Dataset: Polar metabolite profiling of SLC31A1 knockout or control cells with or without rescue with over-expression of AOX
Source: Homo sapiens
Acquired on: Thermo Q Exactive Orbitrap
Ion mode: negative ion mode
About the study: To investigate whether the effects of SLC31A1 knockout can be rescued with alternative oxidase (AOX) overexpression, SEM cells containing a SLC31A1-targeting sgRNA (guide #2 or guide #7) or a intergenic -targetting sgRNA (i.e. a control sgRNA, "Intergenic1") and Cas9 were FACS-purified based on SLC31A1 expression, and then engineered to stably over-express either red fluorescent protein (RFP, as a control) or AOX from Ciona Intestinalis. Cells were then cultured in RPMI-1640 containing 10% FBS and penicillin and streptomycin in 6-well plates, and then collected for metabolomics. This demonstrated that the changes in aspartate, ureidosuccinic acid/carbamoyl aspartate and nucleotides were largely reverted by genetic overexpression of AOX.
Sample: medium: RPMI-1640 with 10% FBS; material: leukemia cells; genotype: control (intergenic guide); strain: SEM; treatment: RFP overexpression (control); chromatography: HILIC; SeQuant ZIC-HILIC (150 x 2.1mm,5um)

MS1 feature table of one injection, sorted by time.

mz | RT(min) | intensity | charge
196.007 | 2.42 | 8.9e4 | -
116.014 | 2.42 | 8.2e4 | -
73.029 | 2.42 | 7.9e4 | -
119.025 | 2.42 | 7.6e4 | -
225.981 | 2.42 | 7.6e4 | -
195.012 | 2.42 | 7.5e4 | -
115.076 | 2.44 | 9.1e5 | -
179.000 | 2.44 | 4.4e5 | -
178.985 | 2.44 | 4.1e5 | -
121.983 | 2.44 | 3.0e5 | -
462.045 | 2.44 | 2.4e5 | -
135.062 | 2.44 | 2.4e5 | -
177.031 | 2.44 | 2.0e5 | -
121.004 | 2.44 | 1.3e5 | -
147.987 | 2.44 | 9.8e4 | -
169.087 | 2.44 | 9.7e4 | -
135.046 | 2.44 | 8.5e4 | -
419.004 | 2.44 | 8.2e4 | -
244.986 | 2.44 | 8.2e4 | -
794.559 | 2.44 | 7.8e4 | -
306.968 | 2.44 | 7.6e4 | -
168.013 | 2.44 | 7.5e4 | -
461.041 | 2.47 | 1.0e6 | -
151.051 | 2.47 | 2.8e5 | -
238.055 | 2.47 | 2.4e5 | -
93.035 | 2.47 | 1.9e5 | -
153.031 | 2.47 | 9.0e4 | -
126.905 | 2.47 | 8.7e4 | -
429.023 | 2.47 | 8.6e4 | -
121.041 | 2.49 | 1.3e6 | -
261.937 | 2.49 | 7.4e5 | -
149.036 | 2.49 | 7.1e5 | -
133.041 | 2.49 | 3.3e5 | -
128.009 | 2.49 | 2.2e5 | -
123.011 | 2.49 | 2.0e5 | -
310.003 | 2.49 | 2.0e5 | -
89.027 | 2.49 | 1.3e5 | -
131.071 | 2.49 | 1.2e5 | -
135.098 | 2.49 | 1.1e5 | -
96.009 | 2.49 | 9.9e4 | -
348.978 | 2.49 | 9.8e4 | -
140.035 | 2.49 | 9.3e4 | -
346.981 | 2.49 | 7.8e4 | -
222.015 | 2.49 | 7.7e4 | -
483.023 | 2.51 | 1.8e5 | -
171.999 | 2.52 | 1.6e6 | -
126.012 | 2.52 | 6.3e5 | -
148.988 | 2.52 | 3.3e5 | -
407.002 | 2.52 | 2.7e5 | -
192.067 | 2.52 | 2.0e5 | -
178.930 | 2.52 | 1.5e5 | -
180.999 | 2.52 | 1.2e5 | -
151.040 | 2.52 | 1.2e5 | -
497.093 | 2.52 | 8.6e4 | -
117.046 | 2.52 | 8.2e4 | -
229.023 | 2.52 | 8.2e4 | -
179.000 | 2.54 | 3.6e5 | -
178.985 | 2.54 | 3.1e5 | -
173.002 | 2.54 | 1.5e5 | -
115.040 | 2.54 | 1.5e5 | -
151.001 | 2.54 | 1.3e5 | -
365.065 | 2.54 | 1.3e5 | -
225.981 | 2.54 | 8.8e4 | -
137.998 | 2.54 | 8.4e4 | -
149.000 | 2.57 | 3.8e5 | -
247.073 | 2.57 | 1.3e5 | -
147.067 | 2.57 | 9.5e4 | -
219.078 | 2.57 | 9.2e4 | -
364.062 | 2.59 | 7.4e5 | -
147.057 | 2.59 | 4.9e5 | -
449.970 | 2.59 | 2.2e5 | 1
222.972 | 2.59 | 1.0e5 | -
442.933 | 2.59 | 9.7e4 | 1
120.994 | 2.59 | 8.7e4 | -
127.004 | 2.62 | 2.5e5 | -
212.003 | 2.62 | 1.6e5 | -
174.997 | 2.62 | 1.5e5 | -
138.002 | 2.62 | 1.4e5 | -
112.999 | 2.62 | 9.6e4 | -
173.009 | 2.62 | 8.8e4 | -
113.024 | 2.65 | 5.5e5 | -
179.056 | 2.65 | 2.3e5 | -
149.042 | 2.65 | 1.7e5 | -
131.035 | 2.65 | 1.1e5 | -
399.058 | 2.65 | 1.0e5 | 1
500.921 | 2.65 | 7.7e4 | -
248.080 | 2.65 | 7.7e4 | -
533.992 | 2.67 | 2.9e5 | 1
148.024 | 2.67 | 2.4e5 | -
130.931 | 2.67 | 2.0e5 | -
143.072 | 2.67 | 1.6e5 | -
171.067 | 2.67 | 1.2e5 | -
223.980 | 2.67 | 1.2e5 | -
179.006 | 2.67 | 1.0e5 | -
185.155 | 2.67 | 9.4e4 | -
122.003 | 2.70 | 8.3e5 | -
122.995 | 2.70 | 6.7e5 | -
91.022 | 2.70 | 6.4e5 | -
468.954 | 2.70 | 4.4e5 | 1
397.948 | 2.70 | 4.3e5 | -
178.984 | 2.70 | 4.3e5 | -
353.050 | 2.70 | 3.6e5 | -
332.006 | 2.70 | 2.6e5 | -
137.036 | 2.70 | 2.4e5 | -
190.055 | 2.70 | 2.2e5 | -
549.958 | 2.70 | 1.4e5 | -
734.010 | 2.70 | 1.3e5 | -
121.999 | 2.70 | 1.3e5 | -
415.008 | 2.70 | 1.2e5 | -
297.026 | 2.70 | 9.8e4 | -
209.003 | 2.70 | 9.4e4 | -
157.051 | 2.70 | 9.0e4 | -
173.119 | 2.70 | 8.9e4 | -
114.020 | 2.70 | 8.6e4 | -
225.041 | 2.70 | 7.7e4 | -
126.020 | 2.70 | 7.7e4 | -
563.021 | 2.70 | 7.7e4 | -
83.014 | 2.72 | 5.7e5 | -
101.061 | 2.72 | 4.6e5 | -
339.030 | 2.75 | 1.8e5 | -
194.007 | 2.75 | 8.6e4 | -
121.030 | 2.77 | 1.1e6 | 1
96.977 | 2.77 | 1.7e5 | -
132.930 | 2.77 | 1.2e5 | -
287.998 | 2.77 | 9.8e4 | -
521.993 | 2.77 | 9.6e4 | -
88.988 | 2.77 | 8.6e4 | -
179.046 | 2.77 | 8.4e4 | -
490.882 | 2.80 | 5.1e5 | -
148.988 | 2.80 | 3.9e5 | -
885.556 | 2.80 | 1.9e5 | -
149.043 | 2.80 | 1.6e5 | -
144.030 | 2.80 | 1.6e5 | -
116.035 | 2.80 | 1.3e5 | -
166.015 | 2.80 | 1.2e5 | -
163.985 | 2.80 | 1.1e5 | -
141.020 | 2.80 | 9.8e4 | -
71.890 | 2.80 | 9.3e4 | -
137.998 | 2.80 | 9.3e4 | -
180.013 | 2.80 | 9.0e4 | -
142.999 | 2.80 | 8.5e4 | -
253.047 | 2.82 | 9.2e4 | -
194.988 | 2.82 | 7.9e4 | -
209.057 | 2.85 | 2.2e5 | -
222.015 | 2.85 | 7.9e4 | -
366.971 | 2.87 | 4.9e5 | -
126.968 | 2.87 | 1.6e6 | -
411.964 | 2.87 | 9.6e5 | -
378.988 | 2.87 | 4.6e5 | -
149.000 | 2.87 | 3.4e5 | -
381.013 | 2.87 | 2.1e5 | -
148.946 | 2.87 | 1.6e5 | -
480.892 | 2.87 | 1.5e5 | 1
153.031 | 2.87 | 1.1e5 | -
71.890 | 2.87 | 9.6e4 | -
722.517 | 2.87 | 8.3e4 | -
319.970 | 2.89 | 1.4e6 | 1
257.031 | 2.90 | 5.5e5 | -
412.956 | 2.90 | 4.5e5 | -
290.979 | 2.90 | 3.8e5 | -
180.996 | 2.90 | 2.5e5 | -
383.966 | 2.90 | 2.1e5 | -
349.009 | 2.90 | 2.0e5 | -
178.928 | 2.90 | 1.7e5 | -
145.051 | 2.90 | 1.6e5 | -
130.017 | 2.90 | 1.3e5 | -
408.981 | 2.90 | 1.3e5 | -
287.041 | 2.90 | 1.3e5 | -
204.981 | 2.90 | 1.2e5 | -
276.981 | 2.90 | 1.1e5 | -
153.975 | 2.90 | 1.0e5 | -
167.994 | 2.92 | 1.0e6 | -
166.999 | 2.92 | 5.5e5 | -
392.987 | 2.92 | 2.9e5 | -
151.001 | 2.92 | 1.7e5 | -
321.966 | 2.92 | 1.5e5 | -
492.877 | 2.92 | 1.3e5 | -
171.013 | 2.92 | 1.3e5 | -
173.018 | 2.92 | 1.1e5 | -
491.884 | 2.92 | 1.1e5 | -
672.911 | 2.92 | 9.5e4 | -
597.015 | 2.92 | 8.4e4 | -
151.005 | 2.95 | 4.5e5 | -
179.056 | 2.95 | 2.3e5 | -
149.043 | 2.95 | 1.8e5 | -
238.072 | 2.95 | 1.1e5 | -
112.999 | 2.95 | 9.8e4 | -
213.041 | 2.95 | 8.9e4 | -
297.047 | 2.95 | 8.1e4 | -
124.992 | 2.97 | 1.5e6 | -
256.046 | 2.97 | 2.6e5 | 1
462.901 | 2.97 | 2.1e5 | -
106.996 | 2.97 | 1.6e5 | -
398.953 | 2.97 | 1.5e5 | -
146.025 | 2.97 | 1.0e5 | -
301.996 | 2.97 | 9.2e4 | -
168.966 | 3.00 | 4.7e5 | -
149.000 | 3.00 | 3.4e5 | -
100.040 | 3.00 | 3.0e5 | -
192.049 | 3.00 | 1.7e5 | -
186.004 | 3.00 | 1.4e5 | -
426.699 | 3.00 | 1.4e5 | -
164.036 | 3.00 | 1.2e5 | -
276.988 | 3.00 | 1.2e5 | -
117.056 | 3.00 | 1.1e5 | -
413.030 | 3.00 | 9.6e4 | -
99.045 | 3.00 | 8.7e4 | -
272.063 | 3.00 | 8.7e4 | -
121.998 | 3.00 | 8.6e4 | -
166.015 | 3.00 | 8.3e4 | -
398.003 | 3.02 | 1.5e5 | -
135.986 | 3.02 | 1.4e6 | -
151.964 | 3.02 | 8.2e5 | -
178.984 | 3.02 | 4.3e5 | -
260.923 | 3.02 | 3.8e5 | -
148.988 | 3.02 | 3.6e5 | -
124.987 | 3.02 | 3.3e5 | -
95.980 | 3.02 | 2.2e5 | -
109.041 | 3.02 | 1.6e5 | -
157.962 | 3.02 | 1.3e5 | -
135.030 | 3.05 | 1.3e6 | -
89.024 | 3.05 | 1.1e6 | -
216.933 | 3.05 | 3.6e5 | -
98.025 | 3.05 | 1.8e5 | -
221.022 | 3.05 | 1.4e5 | -
143.035 | 3.05 | 1.1e5 | -
449.922 | 3.05 | 7.9e4 | -
152.972 | 3.07 | 1.2e6 | -
117.019 | 3.07 | 1.1e6 | -
161.009 | 3.07 | 5.5e5 | -
178.986 | 3.07 | 2.8e5 | -
169.015 | 3.07 | 2.2e5 | -
135.002 | 3.07 | 2.1e5 | -
113.960 | 3.07 | 2.1e5 | -
426.707 | 3.07 | 1.9e5 | -
186.965 | 3.07 | 1.8e5 | -
404.930 | 3.07 | 1.7e5 | -
275.987 | 3.07 | 1.6e5 | -
96.999 | 3.07 | 1.5e5 | -
177.997 | 3.07 | 1.1e5 | -
81.976 | 3.07 | 8.7e4 | -
255.062 | 3.07 | 7.8e4 | -
414.920 | 3.09 | 1.8e5 | -
122.995 | 3.10 | 7.0e5 | -
71.014 | 3.10 | 3.5e5 | -
876.870 | 3.10 | 3.3e5 | -
94.996 | 3.10 | 3.3e5 | -
448.921 | 3.10 | 3.0e5 | -
87.045 | 3.10 | 2.8e5 | -
269.031 | 3.10 | 2.8e5 | -
184.954 | 3.10 | 2.6e5 | -
171.030 | 3.10 | 2.5e5 | -
124.003 | 3.10 | 1.9e5 | -
173.009 | 3.10 | 1.2e5 | -
141.020 | 3.10 | 1.1e5 | -
368.974 | 3.10 | 9.5e4 | -
114.968 | 3.12 | 5.2e5 | -
367.971 | 3.12 | 4.9e5 | -
184.970 | 3.12 | 3.7e5 | -
186.965 | 3.12 | 2.8e5 | -
886.860 | 3.12 | 2.7e5 | -
133.051 | 3.12 | 2.7e5 | -
126.990 | 3.12 | 2.2e5 | -
366.970 | 3.12 | 2.0e5 | -
877.872 | 3.12 | 2.0e5 | -
230.963 | 3.12 | 1.7e5 | -
169.008 | 3.12 | 1.7e5 | -
173.018 | 3.12 | 1.1e5 | -
396.999 | 3.14 | 7.8e5 | -
268.047 | 3.14 | 3.0e5 | -
428.874 | 3.14 | 1.4e5 | -
854.889 | 3.15 | 1.5e6 | 1
274.984 | 3.15 | 1.2e6 | -
430.931 | 3.15 | 9.2e5 | -
133.995 | 3.15 | 4.8e5 | -
184.953 | 3.15 | 4.5e5 | -
106.736 | 3.15 | 3.3e5 | -
325.020 | 3.15 | 2.0e5 | -
162.993 | 3.15 | 2.0e5 | -
178.929 | 3.15 | 1.5e5 | -
150.999 | 3.15 | 1.5e5 | -
258.977 | 3.15 | 1.1e5 | -
89.027 | 3.15 | 1.0e5 | -
293.968 | 3.17 | 1.3e6 | -
167.959 | 3.17 | 2.7e5 | -
137.036 | 3.17 | 2.1e5 | -
153.986 | 3.17 | 1.8e5 | -
426.999 | 3.19 | 8.7e5 | -
431.934 | 3.19 | 1.9e5 | -
187.961 | 3.19 | 4.8e5 | -
155.963 | 3.19 | 4.6e5 | -
179.992 | 3.19 | 4.3e5 | -
153.989 | 3.19 | 4.0e5 | -
165.997 | 3.19 | 2.9e5 | -
141.955 | 3.19 | 2.8e5 | -
109.987 | 3.19 | 2.3e5 | -
127.968 | 3.19 | 2.2e5 | -
151.001 | 3.19 | 1.9e5 | -
426.878 | 3.21 | 8.6e5 | -
194.011 | 3.22 | 1.6e6 | -
261.959 | 3.22 | 1.1e6 | -
426.962 | 3.22 | 7.5e5 | -
212.965 | 3.22 | 5.9e5 | -
167.989 | 3.22 | 5.8e5 | -
127.976 | 3.22 | 3.2e5 | -
83.991 | 3.22 | 2.0e5 | -
192.049 | 3.22 | 1.9e5 | -
263.955 | 3.22 | 1.6e5 | -
294.961 | 3.24 | 1.3e6 | -
128.035 | 3.24 | 6.5e5 | -
153.007 | 3.24 | 6.0e5 | -
520.964 | 3.24 | 5.2e5 | -
87.009 | 3.24 | 4.5e5 | -
290.957 | 3.24 | 3.8e5 | -
85.030 | 3.24 | 3.0e5 | -
293.953 | 3.24 | 2.5e5 | -
341.957 | 3.24 | 1.9e5 | -
620.957 | 3.24 | 1.5e5 | -
123.999 | 3.27 | 1.3e6 | -
136.994 | 3.27 | 1.1e6 | -
73.029 | 3.27 | 7.4e5 | -
155.976 | 3.27 | 4.6e5 | -
94.996 | 3.29 | 1.0e6 | -
122.994 | 3.29 | 7.2e5 | -
302.967 | 3.29 | 6.0e5 | -
149.994 | 3.29 | 4.0e5 | -
185.961 | 3.32 | 1.1e6 | -
262.988 | 3.32 | 7.3e5 | -
120.009 | 3.32 | 6.6e5 | -
181.992 | 3.32 | 6.5e5 | -
229.999 | 3.34 | 3.6e5 | -
257.873 | 3.34 | 1.6e6 | -
824.912 | 3.34 | 1.3e6 | -
123.009 | 3.34 | 1.2e6 | -
399.961 | 3.37 | 4.0e5 | -
262.984 | 3.39 | 1.0e6 | -
353.975 | 3.39 | 1.0e6 | -
416.948 | 3.39 | 9.5e5 | -
80.965 | 3.39 | 8.6e5 | -
229.016 | 3.39 | 8.4e5 | -
200.013 | 3.39 | 8.3e5 | -
243.986 | 3.39 | 7.0e5 | -
384.944 | 3.39 | 6.9e5 | -
235.978 | 3.39 | 6.1e5 | -
128.964 | 3.42 | 1.4e6 | -
261.974 | 3.42 | 1.3e6 | -
258.027 | 3.42 | 1.3e6 | -
114.968 | 3.42 | 6.3e5 | -
257.938 | 3.44 | 1.3e6 | -
138.980 | 3.44 | 1.0e6 | -
307.015 | 3.46 | 9.8e5 | -
215.988 | 3.47 | 1.1e6 | -
87.996 | 3.47 | 1.1e6 | -
200.984 | 3.47 | 1.1e6 | -
198.014 | 3.47 | 5.5e5 | -
153.067 | 3.49 | 1.1e6 | -
167.988 | 3.49 | 6.7e5 | -
138.980 | 3.51 | 1.3e6 | -
156.001 | 3.51 | 9.8e5 | -
139.030 | 3.51 | 6.4e5 | -
263.973 | 3.54 | 9.0e5 | -
306.843 | 3.54 | 7.1e5 | -
76.748 | 3.54 | 6.3e5 | -
275.013 | 3.56 | 7.1e5 | -
87.996 | 3.56 | 1.5e6 | -
168.046 | 3.56 | 1.2e6 | -
395.050 | 3.58 | 1.0e6 | -
139.023 | 3.59 | 1.5e6 | -
243.985 | 3.59 | 1.5e6 | -
189.979 | 3.59 | 1.2e6 | -
235.978 | 3.59 | 1.2e6 | -
202.014 | 3.59 | 1.0e6 | -
138.002 | 3.59 | 7.9e5 | -
194.011 | 3.64 | 1.5e6 | -
173.007 | 3.64 | 9.2e5 | -
310.978 | 3.64 | 8.7e5 | -
246.986 | 3.64 | 7.7e5 | -
618.959 | 3.66 | 1.6e6 | -
198.015 | 3.66 | 1.2e6 | -
155.989 | 3.66 | 9.1e5 | -
181.992 | 3.66 | 9.1e5 | -
302.015 | 3.66 | 7.2e5 | -
307.015 | 3.68 | 1.4e6 | -
258.099 | 3.69 | 9.2e5 | -
258.025 | 3.71 | 1.3e6 | -
197.481 | 3.71 | 1.3e6 | -
176.984 | 3.74 | 1.3e6 | -
395.185 | 3.74 | 1.2e6 | -
80.965 | 3.74 | 1.2e6 | -
258.035 | 3.74 | 8.5e5 | -
243.985 | 3.79 | 1.6e6 | -
241.975 | 3.79 | 1.4e6 | -
294.961 | 3.79 | 1.4e6 | -
823.918 | 3.79 | 1.4e6 | -
173.007 | 3.79 | 1.1e6 | -
229.016 | 3.81 | 1.3e6 | -
178.987 | 3.81 | 1.1e6 | -
303.957 | 3.83 | 7.7e5 | -
154.994 | 3.83 | 1.5e6 | -
291.957 | 3.83 | 1.2e6 | -
